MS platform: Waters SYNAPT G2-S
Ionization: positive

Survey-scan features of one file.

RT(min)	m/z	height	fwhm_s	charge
22.20	167.154	2.9e2	3	-
22.20	331.213	2.4e2	2	-
22.20	325.213	2.3e2	1	-
22.20	229.051	1.3e2	1	-
22.21	244.643	1.4e2	4	-
22.21	448.261	1.3e2	1	-
22.21	447.274	1.3e2	2	-
22.21	157.975	1.9e2	6	-
22.21	256.962	1.4e2	2	-
22.22	125.107	1.4e2	6	-
22.22	492.277	1.8e2	2	-
22.24	308.707	1.3e2	3	-
22.24	256.966	2.2e2	2	-
22.24	240.232	1.4e2	3	-
22.28	192.158	1.7e2	1	-
22.28	279.093	2.0e2	1	-
22.35	158.014	1.6e2	2	-
22.36	111.092	2.1e2	2	-
22.36	331.212	2.0e2	4	2
22.39	129.102	1.7e2	1	-
22.39	240.233	2.0e2	1	-
22.41	279.091	1.7e2	2	-
22.42	291.136	2.8e2	1	-
22.43	111.092	2.5e2	2	-
22.49	139.122	2.7e2	2	-
22.49	345.282	1.6e2	5	-
22.49	421.238	1.5e2	3	-
22.49	448.253	1.5e2	5	-
22.49	325.209	1.4e2	3	-
22.50	171.148	2.8e2	4	-
22.50	301.287	1.6e2	1	-
22.51	463.247	1.9e2	2	-
22.51	59.061	1.5e2	5	-
22.51	279.092	2.6e2	2	-
22.51	157.974	1.8e2	3	-
22.52	170.127	2.7e2	1	-
22.52	331.213	2.4e2	2	2
22.52	129.102	1.9e2	2	-
22.52	301.285	1.4e2	3	-
22.52	345.282	2.2e2	1	-
22.53	447.264	1.6e2	2	-
22.53	342.721	1.4e2	3	-
22.53	446.267	2.7e2	5	-
22.54	492.277	2.0e2	6	-
22.54	477.261	2.4e2	1	-
22.54	150.111	1.3e2	2	-
22.54	194.116	1.4e2	7	-
22.55	157.974	2.1e2	2	-
22.55	125.106	1.6e2	2	-
22.56	149.022	1.6e2	3	-
22.56	448.253	1.9e2	2	-
22.57	421.236	1.5e2	2	-
22.58	150.113	2.7e2	2	-
22.58	230.247	1.4e2	3	-
22.59	139.123	1.8e2	1	-
22.59	514.304	1.5e2	2	-
22.60	256.965	2.2e2	3	-
22.60	170.130	2.7e2	1	-
22.60	175.625	1.3e2	2	-
22.61	198.162	1.9e2	1	-
22.61	492.281	1.8e2	2	-
22.61	171.112	1.4e2	10	-
22.62	492.275	1.3e2	1	-
22.63	104.070	1.3e2	1	-
22.64	447.268	2.6e2	1	-
22.64	175.984	1.5e2	2	-
22.64	345.285	2.3e2	1	-
22.65	198.160	1.3e2	1	-
22.66	240.232	1.9e2	2	-
22.66	345.282	2.1e2	2	-
22.67	503.281	1.8e2	3	-
22.67	229.051	1.3e2	3	-
22.67	125.107	1.4e2	5	-
22.71	170.128	2.9e2	5	-
22.71	124.024	1.8e2	3	-
22.71	155.975	1.6e2	4	-
22.72	157.975	2.1e2	4	-
22.73	421.240	1.4e2	1	-
22.73	240.231	1.9e2	2	-
22.74	447.270	1.7e2	2	-
22.74	150.112	2.2e2	1	-
22.75	194.117	2.2e2	3	-
22.76	513.310	1.7e2	5	-
22.78	345.283	2.6e2	3	-
22.78	448.257	1.6e2	4	-
22.79	167.153	2.3e2	2	-
22.79	331.212	2.0e2	2	-
22.79	153.138	1.5e2	2	-
22.79	155.974	1.4e2	1	-
22.79	240.231	1.8e2	2	-
22.80	59.060	1.6e2	2	-
22.80	256.965	2.3e2	2	-
22.81	111.093	2.2e2	3	-
22.81	230.247	1.4e2	2	-
22.82	301.287	1.9e2	1	-
22.82	158.015	2.2e2	1	-
22.84	175.626	2.2e2	1	-
22.84	388.177	1.5e2	1	-
22.85	155.975	1.8e2	1	-
22.85	491.281	2.5e2	1	-
22.85	463.247	1.6e2	3	-
22.86	157.974	2.1e2	2	-
22.86	513.309	1.7e2	2	-
22.86	331.218	1.7e2	1	-
22.87	365.210	1.8e2	2	-
22.88	279.093	2.8e2	2	-
22.88	448.254	2.1e2	1	-
22.88	139.123	2.9e2	2	-
22.88	419.232	1.4e2	2	-
22.89	171.113	1.7e2	3	-
22.90	129.102	2.0e2	6	-
22.93	325.211	1.9e2	5	-
22.94	240.232	1.4e2	1	-
22.94	344.275	2.2e2	1	-
22.95	171.149	2.6e2	1	-
22.96	150.112	1.5e2	2	-
22.96	301.287	2.0e2	2	-
23.00	447.269	2.2e2	2	-
23.00	205.161	1.6e2	2	-
23.00	256.966	1.5e2	1	-
23.01	240.231	2.2e2	5	-
23.01	325.210	1.3e2	2	-
23.02	477.261	1.6e2	1	-
23.02	331.213	2.4e2	2	-
23.04	448.251	1.6e2	2	-
23.05	446.267	2.9e2	2	-
23.06	345.283	2.1e2	2	-
23.07	448.256	1.5e2	3	-
23.07	171.149	2.8e2	2	-
23.07	325.210	1.9e2	1	-
23.08	125.107	1.6e2	4	-
23.08	139.123	2.6e2	2	-
23.08	365.210	1.5e2	1	-
23.09	279.093	2.7e2	1	-
23.09	230.247	1.4e2	6	-
23.09	256.965	1.8e2	2	-
23.09	124.024	1.5e2	1	-
23.09	391.201	1.4e2	1	-
23.10	198.160	1.4e2	1	-
23.10	155.974	1.7e2	2	-
23.11	240.232	1.9e2	3	-
23.11	199.179	1.4e2	4	-
23.11	447.269	1.5e2	1	-
23.11	301.285	1.4e2	4	-
23.12	229.050	1.6e2	2	-
23.12	149.024	2.4e2	2	-
23.12	477.265	1.3e2	5	-
23.15	171.114	2.1e2	1	-
23.15	139.122	2.6e2	2	-
23.15	342.724	2.2e2	2	-
23.16	150.112	2.5e2	2	-
23.16	301.282	1.7e2	2	-
23.17	194.117	2.1e2	4	-
23.18	157.974	2.6e2	4	-
23.18	558.321	1.7e2	1	-
23.18	325.211	1.5e2	1	-
23.18	492.279	2.1e2	4	-
23.18	503.276	1.4e2	1	-
23.19	240.229	2.1e2	1	-
23.20	59.061	1.6e2	1	-
23.20	301.283	1.6e2	1	-
23.21	331.213	2.6e2	2	-
23.21	139.123	2.3e2	4	-
23.21	279.093	2.3e2	7	-
23.21	199.181	1.6e2	1	-
23.21	171.149	2.5e2	2	-
23.22	205.162	1.6e2	2	-
23.24	331.209	1.8e2	2	-
23.25	129.102	2.8e2	3	-
23.25	124.024	1.7e2	4	-
23.26	256.964	1.8e2	1	-
23.26	229.049	1.6e2	2	-
23.27	325.214	1.3e2	1	-
23.28	331.214	2.1e2	2	-
23.28	171.112	1.4e2	1	-
23.28	125.107	1.3e2	2	-
23.29	492.279	2.2e2	2	-
23.29	514.292	1.6e2	2	-
23.29	240.231	1.8e2	9	-
23.29	447.268	1.8e2	4	-
23.29	256.962	1.6e2	1	-
23.30	180.977	1.6e2	2	-
23.30	345.282	1.6e2	2	-
23.30	558.319	1.4e2	2	-
23.31	279.096	1.5e2	2	-
23.31	187.126	1.8e2	4	-
23.32	325.211	1.9e2	2	-
23.32	194.119	1.7e2	3	-
23.32	291.136	3.0e2	5	-
23.32	492.279	2.3e2	3	-
23.33	229.051	1.6e2	1	-
23.33	155.974	1.6e2	3	-
23.34	256.964	1.6e2	4	-
23.34	345.285	1.5e2	5	-
23.34	199.180	1.4e2	4	-
23.38	331.214	2.1e2	4	-
23.38	331.210	1.7e2	2	-
23.38	301.284	1.7e2	6	-
23.38	345.280	1.4e2	2	-
23.39	240.232	1.8e2	2	-
